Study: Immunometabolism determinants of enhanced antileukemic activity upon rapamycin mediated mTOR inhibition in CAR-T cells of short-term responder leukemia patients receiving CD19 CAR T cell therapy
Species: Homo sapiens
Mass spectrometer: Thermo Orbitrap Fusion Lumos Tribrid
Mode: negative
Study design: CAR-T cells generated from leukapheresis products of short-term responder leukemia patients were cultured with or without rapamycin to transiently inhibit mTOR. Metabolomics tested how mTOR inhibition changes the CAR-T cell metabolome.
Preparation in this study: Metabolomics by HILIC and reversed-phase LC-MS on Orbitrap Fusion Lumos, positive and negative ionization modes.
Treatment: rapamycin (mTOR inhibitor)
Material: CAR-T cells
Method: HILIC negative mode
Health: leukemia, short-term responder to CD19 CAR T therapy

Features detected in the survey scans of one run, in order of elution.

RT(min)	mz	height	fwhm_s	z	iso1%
8.57	211.001	7.1e4	5	-	-
8.57	299.866	7.1e4	4	-	-
8.57	277.033	6.9e4	3	-	-
8.57	224.068	6.8e4	5	-	-
8.57	219.855	6.5e4	3	-	-
8.57	198.017	6.3e4	4	-	-
8.57	485.092	5.7e4	3	-	-
8.57	179.841	5.3e4	2	-	-
8.57	181.838	5.0e4	2	-	-
8.57	189.862	4.5e4	3	-	-
8.57	300.068	4.3e4	3	-	-
8.57	168.832	4.2e4	3	-	-
8.57	373.102	4.1e4	3	-	-
8.58	128.999	3.7e5	3	-	-
8.58	130.996	2.6e5	3	-	-
8.58	261.892	1.9e5	4	-	-
8.58	263.889	1.2e5	4	-	-
8.58	78.959	8.6e4	4	-	-
8.58	110.899	6.7e4	3	-	-
8.58	253.827	6.6e4	4	-	-
8.58	261.813	4.4e4	4	-	-
8.59	259.816	3.6e5	4	-	-
8.59	96.970	2.1e5	4	-	-
8.59	116.010	1.1e5	8	-	-
8.59	256.822	7.7e4	4	-	-
8.59	116.004	7.1e4	3	-	-
8.59	258.819	6.0e4	5	-	-
8.59	118.001	4.2e4	3	-	-
8.60	208.935	1.2e5	6	-	-
8.60	210.931	9.1e4	5	-	-
8.60	130.957	8.2e4	5	-	-
8.64	198.954	6.7e4	8	-	-
8.64	180.860	5.0e4	19	-	-
8.64	252.942	4.4e4	7	-	-
8.66	115.040	1.3e5	2	-	-
8.67	142.973	2.0e5	9	-	-
8.67	123.949	7.7e4	9	-	-
8.67	108.920	5.2e4	9	-	-
8.68	87.973	2.4e5	9	-	-
8.68	140.976	2.0e5	9	-	-
8.68	89.970	1.7e5	9	-	-
8.68	195.976	1.2e5	8	-	-
8.68	74.940	9.8e4	8	-	-
8.68	193.979	9.3e4	8	-	-
8.68	125.946	7.5e4	10	-	-
8.68	197.973	7.0e4	8	-	-
8.68	144.970	6.6e4	9	-	-
8.68	106.923	5.1e4	9	-	-
8.69	132.868	2.8e5	18	-	-
8.69	174.964	6.6e4	11	-	-
8.70	134.866	2.2e5	13	-	-
8.70	139.897	1.3e5	13	-	-
8.70	136.863	7.9e4	14	-	-
8.70	141.895	6.5e4	19	-	-
8.71	130.957	1.1e5	15	-	-
8.71	114.921	9.8e4	12	-	-
8.71	132.954	4.8e4	11	-	-
8.72	74.940	1.0e5	3	-	-
8.72	164.836	1.3e5	11	-	-
8.73	112.923	2.5e5	70	-	-
8.73	116.010	1.8e5	16	-	-
8.73	160.908	1.1e5	33	-	-
8.73	221.842	8.6e4	11	-	-
8.73	116.004	5.2e4	3	-	-
8.74	130.996	3.5e5	5	-	-
8.74	96.970	2.5e5	12	-	-
8.74	121.030	2.0e5	4	-	-
8.74	78.959	9.1e4	19	-	-
8.74	132.993	5.0e4	4	-	-
8.74	132.946	4.8e4	4	-	-
8.75	227.023	1.9e5	5	-	-
8.75	215.861	6.8e4	5	-	-
8.75	174.046	6.7e4	4	-	-
8.75	211.001	6.3e4	7	-	-
8.75	258.055	5.6e4	5	-	-
8.75	219.855	5.0e4	9	-	-
8.75	317.059	4.7e4	6	-	-
8.75	277.033	4.6e4	10	-	-
8.75	176.043	4.5e4	4	-	-
8.76	191.020	2.2e5	9	-	-
8.76	172.843	1.6e5	8	-	-
8.76	157.863	1.4e5	9	-	-
8.76	156.866	1.0e5	10	-	-
8.76	228.028	7.6e4	14	-	-
8.76	198.017	7.0e4	9	-	-
8.76	179.841	6.5e4	8	-	-
8.76	181.838	5.9e4	7	-	-
8.76	157.908	5.6e4	9	-	-
8.76	217.858	5.4e4	4	-	-
8.77	110.899	1.2e5	9	-	-
8.77	176.837	4.9e4	8	-	-
8.78	144.870	4.6e5	8	-	-
8.78	146.867	4.4e5	8	-	-
8.78	239.905	2.5e5	8	1	10
8.78	182.930	1.7e5	8	1	15
8.78	108.902	1.7e5	9	-	-
8.78	195.045	1.4e5	9	-	-
8.78	96.922	1.3e5	9	-	-
8.78	213.017	1.2e5	9	-	-
8.78	221.155	9.0e4	28	-	-
8.78	130.889	6.9e4	11	-	-
8.78	134.047	6.1e4	16	-	-
8.78	168.832	6.0e4	8	-	-
8.78	329.153	5.9e4	10	-	-
8.78	215.014	5.4e4	9	-	-
8.78	129.995	4.9e4	10	-	-
8.79	137.892	4.6e5	10	1	6
8.79	164.839	3.6e5	8	-	-
8.79	162.842	3.5e5	8	-	-
8.79	166.836	1.7e5	8	-	-
8.79	174.840	1.6e5	8	-	-
8.79	154.869	1.5e5	10	-	-
8.79	148.864	1.4e5	9	-	-
8.79	137.987	1.4e5	6	-	-
8.79	138.890	1.2e5	10	-	-
8.79	371.105	1.1e5	10	-	-
8.79	276.978	9.8e4	6	1	18
8.79	294.179	9.3e4	15	-	-
8.79	134.889	9.0e4	9	-	-
8.79	134.890	7.8e4	9	-	-
8.79	151.874	6.2e4	10	-	-
8.79	96.960	4.4e4	23	-	-
8.79	398.105	4.3e4	9	-	-
8.80	172.831	2.6e5	8	-	-
8.80	180.034	1.3e5	4	-	-
8.80	193.816	1.3e5	8	-	-
8.80	171.832	1.3e5	18	-	-
8.80	236.105	1.1e5	15	-	-
8.80	128.892	6.2e4	10	-	-
8.80	112.988	4.7e4	9	-	-
8.80	265.038	4.4e4	6	-	-
8.81	170.833	4.7e5	8	-	-
8.81	201.802	2.9e5	9	-	-
8.81	168.836	2.8e5	8	-	-
8.81	169.834	2.7e5	15	-	-
8.81	209.949	2.6e5	8	1	13
8.81	236.953	2.2e5	6	-	-
8.81	170.082	1.8e5	6	-	-
8.81	275.036	1.3e5	9	-	-
8.81	122.976	9.4e4	28	-	-
8.81	325.184	8.2e4	68	-	-
8.81	488.092	6.4e4	8	-	-
8.81	152.002	5.1e4	8	-	-
8.81	200.950	5.1e4	6	-	-
8.81	116.933	4.4e4	8	-	-
8.81	340.927	4.4e4	6	-	-
8.81	167.837	2.3e5	15	-	-
8.81	174.829	1.1e5	8	-	-
8.81	118.927	9.3e4	6	-	-
8.81	196.811	4.6e4	9	-	-
8.81	245.103	4.3e4	18	-	-
8.82	121.030	2.1e5	25	-	-
8.82	189.861	9.3e4	8	-	-
8.82	198.954	7.8e4	7	-	-
8.83	160.936	2.7e5	10	-	-
8.83	171.889	1.6e5	15	-	-
8.83	238.913	1.3e5	8	-	-
8.83	173.886	1.1e5	15	-	-
8.83	258.819	9.7e4	10	-	-
8.83	311.169	7.8e4	67	-	-
8.83	191.858	6.3e4	8	-	-
8.83	316.890	5.8e4	6	-	-
8.83	204.825	5.4e4	8	-	-
8.83	226.021	5.3e4	14	-	-
8.83	150.887	4.9e4	8	-	-
8.83	152.884	4.6e4	8	-	-
8.83	161.842	4.3e4	8	-	-
8.83	373.102	4.1e4	10	-	-
8.84	266.924	5.1e4	8	-	-
8.84	224.024	5.1e4	9	-	-
8.84	282.985	4.3e4	13	-	-
8.85	213.880	1.7e5	7	-	-
8.85	177.903	5.2e4	8	-	-
8.86	261.892	2.2e5	10	-	-
8.86	263.889	1.5e5	10	-	-
8.86	219.845	1.3e5	11	-	-
8.86	134.899	1.1e5	8	-	-
8.86	256.822	1.1e5	8	-	-
8.86	290.969	1.0e5	8	-	-
8.86	297.869	9.8e4	10	-	-
8.86	134.901	9.8e4	4	-	-
8.86	299.866	9.5e4	10	-	-
8.86	253.827	8.6e4	10	-	-
8.86	261.813	7.9e4	7	-	-
8.86	215.877	6.5e4	7	-	-
8.87	315.834	4.9e4	5	-	-
8.88	97.965	8.2e4	20	-	-
8.88	319.056	6.2e4	14	-	-
8.88	413.086	4.3e4	7	-	-
8.88	156.018	4.2e4	15	-	-
8.89	250.048	9.4e4	13	-	-
8.90	114.921	7.4e4	24	-	-
8.92	297.823	1.2e5	10	-	-
8.92	299.820	8.0e4	10	-	-
8.92	252.045	6.0e4	13	-	-
8.92	304.988	4.8e4	15	-	-
8.92	170.911	4.3e4	23	-	-
8.93	144.067	4.8e4	8	-	-
8.94	183.992	4.2e4	72	-	-
8.99	161.914	1.6e5	31	-	-
8.99	168.914	7.1e4	23	-	-
8.99	116.933	6.8e4	5	-	-
9.00	216.854	1.4e5	28	-	-
9.00	336.899	6.4e4	20	1	26
9.02	171.947	6.0e4	5	-	-
9.02	225.927	4.5e4	14	-	-
9.02	198.908	4.5e4	21	-	-
9.03	291.857	4.2e4	16	-	-
9.03	124.984	4.2e4	25	-	-
9.05	265.050	6.0e4	7	-	-
9.06	187.098	2.0e5	7	1	11
9.06	164.839	8.1e4	7	-	-
9.07	117.929	4.5e5	67	-	-
9.07	118.927	1.2e5	61	-	-
9.07	206.102	9.4e4	4	-	-
9.09	269.082	5.5e4	4	-	-
9.10	272.883	3.8e5	56	-	-
9.11	119.947	2.6e5	53	-	-
9.11	114.934	1.9e5	66	-	-
9.11	273.883	7.9e4	52	-	-
9.11	174.887	5.9e4	38	-	-
9.14	87.020	2.0e5	16	-	-
9.15	121.944	8.8e4	53	-	-
9.16	87.045	9.8e4	5	-	-
9.16	201.906	7.3e4	25	-	-
9.16	350.861	7.3e4	51	-	-
9.17	101.934	4.4e4	16	-	-
9.17	196.999	4.3e4	3	-	-
9.17	143.035	4.2e4	12	-	-
9.18	100.934	3.6e5	16	-	-
9.18	242.052	1.8e5	9	1	8
9.18	113.024	8.3e4	12	-	-
9.19	144.923	1.6e5	16	-	-
9.19	115.921	1.6e5	19	1	11
9.19	293.049	9.6e4	8	-	-
9.19	132.923	8.0e4	19	-	-
9.19	179.056	6.6e4	9	-	-
9.19	273.979	5.4e4	24	-	-
9.20	118.924	6.0e4	29	-	-
9.20	98.907	5.0e4	8	-	-
9.21	202.929	5.6e4	6	-	-
9.21	187.981	4.4e4	7	-	-
9.21	114.020	7.9e4	31	-	-
9.21	271.963	5.1e4	7	-	-
9.21	105.019	4.5e4	11	-	-
9.22	218.103	3.4e5	4	1	8
9.22	276.969	5.1e4	7	-	-
9.23	127.001	1.1e5	18	-	-
9.25	104.010	3.8e5	10	-	-
9.27	114.920	4.9e4	3	-	-
9.29	137.036	4.4e4	8	-	-
9.31	105.016	4.9e4	9	-	-
9.32	127.076	1.5e5	4	-	-
9.32	116.934	6.8e4	25	-	-
9.34	173.082	2.3e5	5	1	8
9.36	171.028	4.4e4	17	-	-
9.37	123.902	4.1e5	60	-	-
9.37	114.936	1.2e5	68	-	-
9.37	116.010	9.9e4	3	-	-
9.37	130.051	4.5e4	9	-	-
9.38	263.940	7.9e4	39	-	-
9.39	76.970	5.5e4	26	-	-
9.40	102.010	2.2e5	3	-	-
9.40	93.009	1.1e5	3	-	-
9.40	221.060	6.3e4	8	-	-
9.40	148.991	4.5e4	18	-	-
9.40	179.038	4.0e5	49	-	-
9.40	278.001	2.3e5	21	-	-
9.40	94.981	2.2e5	58	-	-
9.40	252.978	1.8e5	19	-	-
9.40	260.071	1.4e5	67	-	-
9.40	287.912	1.1e5	42	-	-
9.40	221.031	1.1e5	18	-	-
9.40	262.990	1.1e5	17	-	-
9.40	289.908	5.2e4	38	-	-
9.40	114.921	5.1e4	10	-	-
9.41	116.010	1.1e5	5	-	-
9.41	249.055	9.5e4	10	-	-
9.41	211.931	6.2e4	48	-	-
9.41	274.880	5.4e4	56	-	-
9.41	89.028	4.8e4	11	-	-
9.41	274.087	4.2e4	6	-	-
9.44	125.900	1.7e5	56	-	-
9.44	328.959	9.7e4	19	-	-
9.44	170.082	7.9e4	27	-	-
9.44	366.886	7.1e4	26	-	-
9.44	127.897	6.2e4	35	-	-
9.44	330.956	5.4e4	17	-	-
9.44	171.947	4.8e4	25	-	-
9.44	293.891	4.7e4	20	-	-
9.45	250.982	3.5e5	35	-	-
9.45	292.891	2.3e5	21	-	-
9.45	121.030	2.0e5	45	-	-
9.45	268.901	7.1e4	34	-	-
9.45	290.905	6.3e4	14	-	-
9.45	346.879	4.8e4	33	-	-
9.45	201.958	4.5e4	18	-	-
9.46	196.994	4.3e5	19	-	-
9.46	288.909	3.9e5	41	-	-
9.46	313.931	2.8e5	48	-	-
9.46	314.930	2.0e5	19	-	-
9.46	234.921	1.8e5	19	-	-
9.46	364.889	1.4e5	39	-	-
9.46	233.924	1.3e5	19	-	-
9.46	198.990	1.0e5	18	-	-
9.46	237.950	9.8e4	24	-	-
9.46	315.928	7.4e4	19	-	-
9.46	258.957	7.0e4	15	-	-
9.47	254.961	1.3e5	17	-	-
9.47	212.928	1.1e5	41	-	-
9.47	370.869	7.5e4	22	-	-
9.47	355.978	6.7e4	19	-	-
9.47	114.920	5.4e4	2	-	-
9.48	118.970	4.6e4	35	-	-
9.48	279.997	4.3e4	21	-	-
9.49	236.953	3.8e5	21	-	-
9.50	334.939	6.1e4	15	-	-
9.50	256.961	2.4e5	16	-	-
9.50	310.902	1.5e5	19	-	-
9.50	209.934	1.4e5	56	-	-
9.50	232.979	1.4e5	19	-	-
9.50	292.946	1.2e5	19	-	-
9.50	147.947	7.1e4	79	-	-
9.50	176.950	5.4e4	13	-	-
9.50	391.909	5.3e4	24	-	-
9.50	160.936	5.1e4	11	-	-
9.50	278.998	4.1e4	14	-	-
9.51	95.952	1.5e5	9	-	-
9.51	270.926	6.5e4	10	-	-
9.52	87.009	2.6e5	73	-	-
9.52	174.954	2.6e5	19	-	-
9.52	112.955	1.2e5	8	-	-
9.53	234.976	1.9e5	14	-	-
9.53	116.972	1.3e5	48	-	-
9.53	236.971	7.1e4	12	-	-
9.53	299.006	5.8e4	13	-	-
9.53	290.894	4.5e4	44	-	-
9.55	223.039	2.4e5	15	1	7
9.56	192.959	1.1e5	14	-	-
9.58	148.048	2.9e5	2	-	-
9.59	98.972	4.0e5	11	-	-
9.59	212.965	4.6e4	7	-	-
9.59	287.979	4.6e4	12	-	-
9.60	115.004	2.0e5	69	-	-
9.60	423.054	4.9e4	8	-	-
9.60	192.911	4.5e4	25	-	-
9.61	165.081	3.0e5	3	-	-
9.61	302.055	5.2e4	13	-	-
9.61	241.005	4.3e4	6	-	-
9.62	263.950	3.0e5	6	1	11
9.62	136.892	2.7e5	4	-	-
9.62	100.934	2.5e5	5	-	-
9.62	195.045	1.1e5	14	-	-
9.62	239.008	1.1e5	9	-	-
9.62	135.895	9.3e4	4	-	-
9.62	274.976	6.7e4	5	-	-
9.62	153.869	5.4e4	3	-	-
9.62	114.921	5.2e4	11	-	-
9.63	223.034	4.5e5	9	1	9
9.63	191.020	1.9e5	14	1	10
9.63	299.020	1.1e5	9	-	-
9.63	115.921	1.1e5	18	-	-
9.63	72.009	8.2e4	6	-	-
9.63	88.040	7.9e4	4	-	-
9.63	173.045	7.5e4	10	-	-
9.63	309.171	7.3e4	50	-	-
9.63	155.010	5.9e4	4	-	-
9.64	394.055	4.6e5	6	1	24
9.64	73.030	4.6e5	18	-	-
9.64	130.051	2.5e5	4	-	-
9.64	369.113	2.1e5	7	1	18
9.64	429.126	2.0e5	8	1	22
9.64	334.034	1.6e5	6	1	20
9.64	111.020	6.3e4	6	-	-
9.64	413.148	5.8e4	9	1	29
9.64	215.092	4.9e4	16	-	-
9.65	323.064	4.4e5	11	1	12
9.65	339.040	4.1e5	9	1	14
9.65	261.063	3.3e5	8	1	9
9.65	263.052	2.9e5	10	-	-
9.65	303.110	2.5e5	8	1	13
9.65	290.969	2.3e5	9	1	13
9.65	245.984	1.5e5	10	-	-
9.65	166.072	1.4e5	8	-	-
9.65	285.099	1.3e5	9	-	-
9.65	435.143	1.0e5	9	1	33
9.65	145.051	5.9e4	59	-	-
9.65	398.124	5.6e4	11	-	-
9.65	432.954	5.0e4	8	1	34
9.65	447.098	5.0e4	9	-	-
9.65	266.027	4.7e4	9	-	-
9.65	255.047	4.4e4	19	-	-
9.65	240.047	4.2e4	9	-	-
9.65	231.087	4.2e4	15	-	-
9.66	286.000	2.5e5	12	1	11
9.66	250.053	1.7e5	12	1	13
9.66	117.019	1.0e5	70	-	-
9.66	341.966	7.9e4	10	-	-
9.66	159.066	6.9e4	40	-	-
9.66	132.924	5.4e4	18	-	-
